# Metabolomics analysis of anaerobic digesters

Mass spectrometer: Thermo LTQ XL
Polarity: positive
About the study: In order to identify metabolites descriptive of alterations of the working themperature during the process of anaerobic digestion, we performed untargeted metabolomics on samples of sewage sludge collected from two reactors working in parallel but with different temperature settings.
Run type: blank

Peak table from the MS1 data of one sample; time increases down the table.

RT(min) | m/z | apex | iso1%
17.69 | 355.057 | 8.2e3 | -
17.71 | 181.028 | 2.3e5 | -
17.71 | 193.143 | 1.3e4 | -
17.71 | 77.004 | 8.6e3 | -
17.71 | 230.519 | 8.2e3 | -
17.72 | 268.097 | 4.9e4 | -
17.72 | 260.489 | 1.4e4 | -
17.72 | 81.988 | 1.3e4 | -
17.74 | 196.907 | 1.5e4 | -
17.74 | 193.905 | 9.0e3 | -
17.75 | 326.068 | 2.6e4 | -
17.75 | 200.018 | 1.5e4 | -
17.75 | 222.151 | 1.2e4 | -
17.75 | 154.977 | 8.5e3 | -
17.77 | 325.072 | 2.9e4 | -
17.77 | 286.121 | 2.9e4 | -
17.77 | 305.087 | 2.0e4 | -
17.77 | 256.933 | 1.6e4 | -
17.77 | 200.026 | 1.2e4 | -
17.78 | 286.106 | 3.2e4 | -
17.78 | 137.890 | 9.4e3 | -
17.80 | 196.902 | 3.0e4 | -
17.80 | 146.093 | 2.9e4 | -
17.80 | 60.045 | 8.8e3 | -
17.81 | 164.106 | 1.0e5 | -
17.81 | 141.005 | 1.1e4 | -
17.81 | 100.112 | 1.0e4 | -
17.83 | 109.978 | 2.5e4 | -
17.83 | 182.031 | 1.3e4 | -
17.83 | 135.101 | 1.0e4 | -
17.84 | 166.106 | 2.9e5 | 5
17.84 | 286.099 | 1.2e4 | -
17.84 | 355.910 | 1.1e4 | -
17.86 | 324.061 | 1.3e4 | -
17.86 | 200.027 | 1.1e4 | -
17.87 | 146.094 | 3.1e4 | -
17.87 | 75.099 | 2.3e4 | -
17.87 | 212.087 | 1.5e4 | -
17.87 | 149.023 | 9.8e3 | -
17.89 | 402.047 | 8.5e3 | -
17.90 | 268.098 | 3.4e4 | -
17.90 | 305.087 | 1.5e4 | -
17.90 | 479.276 | 1.1e4 | -
17.90 | 195.903 | 8.8e3 | -
17.92 | 196.907 | 1.9e4 | -
17.92 | 210.005 | 1.4e4 | -
17.92 | 315.976 | 9.4e3 | -
17.93 | 118.086 | 1.3e4 | -
17.93 | 89.071 | 1.3e4 | -
17.93 | 212.007 | 1.1e4 | -
17.93 | 314.959 | 9.0e3 | -
17.93 | 179.127 | 8.1e3 | -
17.95 | 164.079 | 2.2e4 | -
17.95 | 286.123 | 2.1e4 | -
17.95 | 254.955 | 1.4e4 | -
17.96 | 140.001 | 3.8e5 | -
17.96 | 166.106 | 3.0e5 | -
17.96 | 325.072 | 2.7e4 | -
17.96 | 286.106 | 2.6e4 | -
17.96 | 98.975 | 1.6e4 | -
17.96 | 193.902 | 8.5e3 | -
17.96 | 256.926 | 8.2e3 | -
17.98 | 298.969 | 1.0e4 | -
17.99 | 79.989 | 3.2e5 | -
17.99 | 109.978 | 3.6e4 | -
18.01 | 211.005 | 1.4e4 | -
18.01 | 228.975 | 9.9e3 | -
18.01 | 350.906 | 9.3e3 | -
18.02 | 123.091 | 2.7e5 | 6
18.02 | 449.216 | 2.7e4 | -
18.02 | 196.004 | 1.3e4 | -
18.02 | 165.965 | 1.2e4 | -
18.02 | 202.027 | 1.0e4 | -
18.02 | 286.098 | 1.0e4 | -
18.02 | 451.850 | 8.8e3 | -
18.02 | 326.448 | 8.3e3 | -
18.04 | 267.172 | 1.1e4 | -
18.04 | 391.284 | 9.8e3 | -
18.05 | 88.075 | 2.6e5 | -
18.05 | 164.140 | 2.2e4 | -
18.05 | 101.071 | 2.0e4 | -
18.05 | 269.101 | 1.2e4 | -
18.05 | 220.021 | 1.1e4 | -
18.05 | 192.052 | 1.0e4 | -
18.05 | 109.972 | 9.2e3 | -
18.05 | 293.895 | 9.0e3 | -
18.05 | 192.917 | 8.8e3 | -
18.05 | 104.107 | 8.7e3 | -
18.07 | 81.988 | 1.8e4 | -
18.08 | 164.114 | 7.4e4 | -
18.08 | 154.977 | 1.2e4 | -
18.08 | 141.113 | 1.2e4 | -
18.08 | 164.125 | 9.8e3 | -
18.08 | 200.018 | 9.8e3 | -
18.10 | 158.996 | 1.7e5 | -
18.10 | 268.103 | 5.1e4 | -
18.10 | 98.975 | 2.1e4 | -
18.10 | 241.024 | 1.0e4 | -
18.11 | 196.901 | 2.0e4 | -
18.11 | 256.945 | 1.7e4 | -
